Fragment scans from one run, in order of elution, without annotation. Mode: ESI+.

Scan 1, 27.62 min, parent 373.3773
mz         intensity
=====================
112.0903   81
129.1594   148
135.1484   50
154.9994   84
164.9885   45
184.0426   68
187.0677   1000
203.2423   89
217.1070   91
221.1185   85
223.0250   135
227.1610   152
262.8567   104
274.9993   77
281.3380   43
285.2838   83
289.2335   102
297.2657   146
304.2053   46
308.2311   440
327.0542   70
328.1273   245
330.0632   207
355.4337   667
357.1362   850

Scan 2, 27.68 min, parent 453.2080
mz         intensity
=====================
184.1229   51
239.1936   58
278.2303   209
325.2559   521
335.3086   85
389.7635   52
393.2546   54
407.4536   209
408.1498   1000
409.2592   46
411.2426   318
415.4447   44
421.2295   69
435.4354   325
436.3748   102

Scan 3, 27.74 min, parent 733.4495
mz         intensity
=====================
163.0273   251
184.0175   692
343.3000   300
360.9459   216
364.2224   270
447.2246   271
450.0871   323
462.1942   264
484.1131   285
486.3791   355
495.5269   236
541.4313   318
559.9583   298
565.5092   286
588.2128   518
610.8749   337
611.4917   303
635.4744   524
636.3638   485
647.5597   770
648.4399   334
661.6566   310
674.7225   414
677.3820   725
689.5787   972
714.9459   741
715.7527   1000
716.7616   228

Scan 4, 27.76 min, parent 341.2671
mz         intensity
=====================
74.0757    201
95.1190    233
97.1174    255
109.1321   144
116.9535   402
131.1003   88
137.0109   176
141.0164   178
164.9511   140
171.1841   174
209.1055   100
227.1912   82
229.1868   618
233.1093   86
237.1137   143
243.7334   336
265.3254   150
269.2215   204
281.2145   1000
285.1746   135
286.0245   96
299.1889   220
299.9889   140
305.3266   331
309.2785   348
313.2703   466
323.0600   391
324.9367   131

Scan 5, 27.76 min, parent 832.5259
mz         intensity
=====================
154.0863   58
155.0098   79
161.0956   49
184.0729   1000
185.0769   109
203.1059   61
246.1477   53
255.1739   122
273.1844   49
297.1843   56
310.3091   45
315.1950   89
340.2265   136
341.3038   558
358.2366   170
376.2466   56
394.2583   58
395.3145   83
477.3543   40
655.4945   46
673.5081   43
691.4395   83
691.5358   44
745.4797   54

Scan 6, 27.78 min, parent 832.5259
mz         intensity
=====================
340.2354   60
341.2014   68
492.2863   60
564.3433   47
566.3557   43
655.6083   72
673.5580   91
691.4977   344
709.4814   42
734.8538   74
745.3850   104
773.5762   63
789.3221   214
796.5747   94
814.5083   1000
815.6251   42

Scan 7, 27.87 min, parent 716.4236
mz         intensity
=====================
151.0698   48
191.1318   62
207.0951   539
285.1445   74
410.0980   1000
508.2758   101
548.1730   435
604.3892   177
660.3105   411
698.5497   61

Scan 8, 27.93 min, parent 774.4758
mz         intensity
=====================
184.1090   73
223.0960   80
393.4460   66
411.2739   68
444.3541   82
462.2909   185
465.1985   77
495.4859   101
498.3439   78
504.2985   100
534.7584   86
536.3866   144
541.2087   146
548.4398   70
600.7179   82
624.7959   103
633.5468   70
651.4238   115
676.5955   426
678.5585   107
682.2814   127
694.6982   142
713.5316   82
714.6332   101
715.4760   349
731.4073   204
738.6570   203
756.5146   1000

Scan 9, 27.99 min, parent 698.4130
mz         intensity
=====================
191.0627   52
452.2037   232
508.3219   347
586.2965   72
600.6195   41
642.3416   1000

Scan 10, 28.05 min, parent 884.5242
mz         intensity
=====================
341.3672   40
624.5270   46
663.6506   67
681.4937   76
698.7076   44
699.5321   393
717.4423   45
743.5472   64
797.4197   497
825.4651   211
841.3859   114
848.4821   204
852.6052   47
866.5010   1000
867.4548   52
884.5260   701

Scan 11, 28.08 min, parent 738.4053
mz         intensity
=====================
147.1161   10
184.0731   39
191.1426   28
213.1244   169
313.2726   18
530.2603   15
548.2718   256
549.2772   14
597.4526   12
738.4059   1000

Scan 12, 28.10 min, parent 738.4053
mz         intensity
=====================
213.0913   22
471.1627   23
532.2655   27
548.2500   458
549.2542   64
579.5406   71
596.5804   24
597.5098   98
598.4871   22
640.5376   47
682.3628   49
695.3899   18
705.4316   23
719.6595   59
720.4836   194
721.5261   28
738.4155   1000

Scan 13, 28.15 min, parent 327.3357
mz         intensity
=====================
111.0849   47
133.0472   50
174.9931   128
213.1123   53
219.1606   43
250.9060   1000
253.2622   49
255.2606   121
267.1071   147
281.2428   315
285.2706   52
309.1821   374

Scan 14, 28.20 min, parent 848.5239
mz         intensity
=====================
341.2670   121
508.3316   65
533.3729   224
545.4039   78
559.3914   64
563.4226   60
571.4755   243
577.5748   88
656.4478   89
663.4879   407
668.4596   191
674.4100   100
686.4927   185
689.5439   82
694.4309   299
704.5154   306
707.5131   594
718.5892   109
725.4829   64
748.4519   170
750.4399   155
761.5204   137
763.4545   83
789.5222   174
805.4019   107
812.6740   154
816.5367   74
830.5104   1000

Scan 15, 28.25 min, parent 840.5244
mz         intensity
=====================
117.0696   44
131.0851   61
184.0728   1000
185.0764   81
207.9976   123
294.3147   220
341.3040   81
392.2912   153
657.4634   47
681.5062   89
699.5203   103
752.4196   83
753.4033   51
779.4814   41

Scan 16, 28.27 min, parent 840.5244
mz         intensity
=====================
655.6808   93
681.7023   41
699.5491   356
717.5699   53
742.7012   42
752.5240   95
753.5413   147
781.5831   150
786.5916   53
797.4215   151
804.5969   148
822.6471   1000

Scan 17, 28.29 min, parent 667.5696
mz         intensity
=====================
229.0047   279
271.9224   386
281.2016   150
286.1810   384
307.8233   138
310.0810   243
327.1760   391
341.2201   998
361.3150   281
379.7632   137
390.3734   344
401.1703   232
402.2085   165
403.3554   524
439.4859   198
448.3538   763
492.2839   246
496.3786   362
497.8474   206
507.9341   362
536.0906   210
577.0148   179
611.1238   301
622.6176   152
640.4800   233
648.6033   493
649.4619   448
650.4514   1000

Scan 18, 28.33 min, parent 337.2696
mz         intensity
=====================
94.9408    21
95.0859    53
97.1011    28
109.1008   56
113.8575   21
121.1006   26
123.1166   45
315.9021   24
319.2628   30
319.3110   80
337.2716   1000

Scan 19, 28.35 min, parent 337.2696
mz         intensity
=====================
111.0329   132
127.1017   128
161.2114   71
173.0281   52
178.1175   47
193.1607   225
206.9538   111
223.1277   59
227.0914   90
240.1886   49
249.2694   41
255.2564   106
259.0204   49
263.2692   98
265.2496   178
277.1488   442
278.1862   92
279.1183   65
283.3562   48
305.2384   41
307.3430   75
319.2105   1000
320.3683   215

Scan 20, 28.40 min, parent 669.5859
mz         intensity
=====================
179.1306   112
286.9013   107
309.0270   158
309.9880   144
313.3024   120
341.2275   204
341.9653   177
376.7178   125
392.3171   955
393.1842   130
395.6523   280
396.2929   126
401.1343   174
415.5087   139
422.3531   125
435.6937   120
438.3245   171
446.1689   146
450.5054   203
483.2823   185
539.4434   260
585.3243   228
596.5040   193
598.4940   211
609.2847   180
615.6605   169
651.3831   1000
652.0064   111

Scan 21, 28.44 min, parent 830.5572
mz         intensity
=====================
183.9932   170
478.4220   69
496.3651   129
632.4028   51
650.4358   150
671.4524   46
689.4919   108
771.5448   46
794.5421   158
812.5702   1000

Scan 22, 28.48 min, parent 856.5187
mz         intensity
=====================
183.9726   73
588.3278   47
697.5435   45
715.5494   176
733.5582   47
769.3965   146
797.4763   177
813.5437   106
820.5474   122
838.5581   1000
856.5209   472

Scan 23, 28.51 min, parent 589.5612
mz         intensity
=====================
267.2808   46
306.3474   1000
310.2952   53
385.8084   65
390.3715   78
448.4814   103
473.4352   64
475.5352   68
491.5460   75
492.6699   60
529.6271   57
537.5002   41
553.5826   141
554.4284   55
570.7101   105
571.4255   317
572.5353   177
587.0040   47

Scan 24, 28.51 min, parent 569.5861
mz         intensity
=====================
284.2940   515
285.2975   1000
286.3007   482
349.0340   43

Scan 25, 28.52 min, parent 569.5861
mz         intensity
=====================
284.2577   536
285.2314   1000
286.3164   515

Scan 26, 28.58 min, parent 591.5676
mz         intensity
=====================
261.1881   123
275.1055   118
280.2714   116
282.1350   152
305.2427   146
336.1814   160
341.2413   366
367.4095   191
389.7503   172
391.4654   172
393.1403   158
437.4628   136
470.5573   113
494.4860   202
505.5043   168
508.4490   152
523.1286   120
529.2978   135
547.9715   122
556.7759   182
558.2369   107
559.4831   134
572.9072   381
573.5377   1000
574.3840   991
575.0179   171
575.8304   161
582.4431   241

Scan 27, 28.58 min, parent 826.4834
mz         intensity
=====================
184.0728   1000
206.0726   42
303.1251   69
505.3063   48
643.4217   154
684.3403   54
767.4146   264

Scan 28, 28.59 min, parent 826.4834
mz         intensity
=====================
184.0146   171
364.3530   61
401.2692   49
542.2164   86
546.3679   44
560.2871   146
562.4263   94
619.4691   42
641.9604   124
657.5459   60
667.4496   57
685.5984   216
700.6285   56
702.2101   53
728.4865   140
740.9047   60
767.4172   1000
772.6757   67
790.6287   131
794.5973   107
808.5360   924
809.6960   77
823.6847   44

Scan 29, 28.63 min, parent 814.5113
mz         intensity
=====================
183.9786   113
341.3965   47
546.3392   41
637.6791   45
655.6807   108
673.5449   465
727.4878   144
755.4592   48
770.6532   46
771.5492   53
778.5336   140
796.6014   1000
797.6324   41

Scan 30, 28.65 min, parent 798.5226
mz         intensity
=====================
184.0296   139
341.2755   62
639.5598   98
657.6082   642
700.7090   62
755.3351   43
762.6295   125
780.5500   1000

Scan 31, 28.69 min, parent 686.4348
mz         intensity
=====================
184.0633   74
341.3404   138
343.0964   56
381.4606   49
392.4093   46
482.4210   45
501.0552   65
519.6829   48
545.4550   1000
546.4948   761
589.5013   81
591.5225   57
601.1145   112
607.6271   42
625.3234   51
626.2650   44
631.2875   404
651.2171   43
652.4486   49
656.4274   51
668.3992   190
669.4246   130

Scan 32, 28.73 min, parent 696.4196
mz         intensity
=====================
258.0649   93
263.1245   95
276.1156   84
338.0993   42
341.2870   93
356.1225   157
374.1510   96
412.1245   512
413.2005   55
430.1411   918
431.1302   70
490.3513   91
529.3978   93
547.4125   827
548.3698   77
555.4305   210
598.4836   1000
599.4857   290
616.5586   86
651.3962   247
678.4333   192
679.4780   47

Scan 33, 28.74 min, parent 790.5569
mz         intensity
=====================
184.1593   50
290.9271   57
397.1638   50
399.2304   71
418.4590   82
447.5028   57
464.1503   50
505.0048   71
506.3598   54
523.3789   87
524.2683   98
571.4933   99
605.6576   106
631.6929   69
649.5428   230
653.5365   52
658.9722   50
666.5658   48
667.6161   72
692.5686   237
694.5808   111
705.3853   70
731.6278   95
732.3345   75
744.6381   58
747.5372   97
772.6057   543
790.5527   1000

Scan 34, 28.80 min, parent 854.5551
mz         intensity
=====================
184.0846   65
478.5671   96
646.3979   54
677.4500   45
687.6797   55
713.7025   139
731.5522   48
738.6387   46
746.6478   40
756.6637   46
767.4128   46
774.7260   52
795.5745   229
799.6838   43
811.0005   91
811.6512   94
818.5530   81
836.5863   1000
854.5591   526

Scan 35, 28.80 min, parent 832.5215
mz         intensity
=====================
184.0728   1000
185.0766   161
186.0771   61
341.3038   208

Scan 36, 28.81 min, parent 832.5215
mz         intensity
=====================
184.0056   108
341.3343   135
464.3645   53
482.3911   52
497.4033   47
673.5565   49
691.5469   138
796.5582   144
813.7075   166
814.5984   1000

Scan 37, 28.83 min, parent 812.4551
mz         intensity
=====================
184.0143   303
496.4833   53
634.5013   102
671.5323   353
753.3949   107
768.8374   48
769.7142   55
776.4858   40
794.5411   1000
795.6998   40

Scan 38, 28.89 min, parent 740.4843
mz         intensity
=====================
183.9805   1000
185.0446   40
377.2640   49
500.3562   84
599.4650   516
600.4896   58
632.4343   52
642.5403   64
656.4384   48
678.1409   60
680.4747   57
697.3972   49
698.5514   154
704.4891   78
722.4736   680
723.5320   201

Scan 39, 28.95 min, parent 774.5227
mz         intensity
=====================
184.1234   176
306.0090   48
364.2175   42
376.3749   42
378.2549   148
382.2480   54
383.1868   48
385.2391   52
397.3028   66
411.2168   47
434.1671   55
452.2185   73
462.2122   41
490.3920   139
492.2992   42
518.2356   66
527.5067   46
536.2329   190
614.2692   63
633.5197   270
650.6964   52
651.4418   65
676.7159   312
732.3179   86
742.6426   186
746.7531   62
748.9561   85
756.5228   1000

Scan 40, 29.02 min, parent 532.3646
mz         intensity
=====================
110.0598   60
213.1254   81
369.3369   87
375.1708   1000
431.2335   806
471.2837   121
487.2969   283
489.2941   889

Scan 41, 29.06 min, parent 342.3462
mz         intensity
=====================
76.0846    159
96.0024    221
111.1314   348
137.0740   231
139.1260   140
153.8827   136
180.1676   184
183.2174   429
225.1948   64
238.8554   186
250.3042   434
254.2768   257
255.2307   103
266.2299   481
283.7866   338
286.0518   1000
288.3275   183
290.2693   595
297.1805   195
300.1096   348
314.2751   622
324.2499   357

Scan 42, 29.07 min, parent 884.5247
mz         intensity
=====================
184.0729   1000
185.0765   60
341.3037   195
699.5177   43
797.4309   102
797.5053   132

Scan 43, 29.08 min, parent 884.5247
mz         intensity
=====================
341.3160   45
681.5760   84
699.5345   387
761.5402   56
797.5690   378
825.5630   179
841.5795   90
848.0231   41
848.6403   152
866.5239   1000

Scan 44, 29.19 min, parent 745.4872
mz         intensity
=====================
184.1609   281
304.2198   187
308.1938   264
410.2279   205
465.4907   325
466.4280   184
554.3222   1000
555.2483   997
556.2057   191
571.6750   190
576.3707   220
604.8008   284
605.5520   319
622.3667   226
623.2518   307
625.4622   305
647.2963   477
648.6296   241
660.4457   614
684.6055   224
685.7954   201
689.4453   306
697.7522   227
700.4076   261
701.5167   669
716.3884   339
726.9631   809
728.4675   441

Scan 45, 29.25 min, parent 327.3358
mz         intensity
=====================
175.1235   108
209.1253   54
221.1565   54
227.0633   62
250.9318   1000
267.1822   60
271.1287   72
281.2656   114
309.1811   141

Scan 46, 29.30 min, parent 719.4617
mz         intensity
=====================
621.6094   101
645.4702   83
646.4348   214
700.8589   76
701.6510   130
702.4470   1000

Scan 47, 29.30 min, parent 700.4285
mz         intensity
=====================
109.1337   43
184.0727   519
191.1422   84
209.2489   45
219.1746   57
219.7988   42
264.0947   344
287.1502   39
371.3277   39
482.2618   451
491.7717   43
525.1645   46
537.7730   45
599.6458   44
700.4277   1000

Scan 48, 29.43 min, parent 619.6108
mz         intensity
=====================
129.0640   55
184.0729   1000
186.0161   66
204.2137   67
215.0040   60
282.1305   62
335.1996   71
388.2769   65
525.7228   64
525.9396   81

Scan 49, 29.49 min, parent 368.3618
mz         intensity
=====================
209.0929   41
213.1984   41
284.1331   63
308.2732   105
322.7401   51
326.2325   69
332.2587   50
333.3372   149
336.2958   485
337.1346   62
338.4124   161
350.3174   1000
351.3415   343

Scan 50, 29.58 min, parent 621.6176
mz         intensity
=====================
184.0551   73
281.2545   40
310.3297   502
311.2721   1000
312.2795   577
432.3249   70
565.3310   47
603.5381   135
604.5068   48

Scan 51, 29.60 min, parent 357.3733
mz         intensity
=====================
171.0484   120
209.1624   46
245.1430   79
255.1994   1000
273.3130   74
312.3259   60
315.2144   48
339.3489   143

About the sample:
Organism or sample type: Mus musculus
Mass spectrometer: LTQ Orbitrap Velos
Treatment: West Nile virus E218A mutant
Material: brain cortex
Extract: MPLEx chloroform/methanol, lipid phase
Strain: C57BL/6J
Time: 6 days
Method: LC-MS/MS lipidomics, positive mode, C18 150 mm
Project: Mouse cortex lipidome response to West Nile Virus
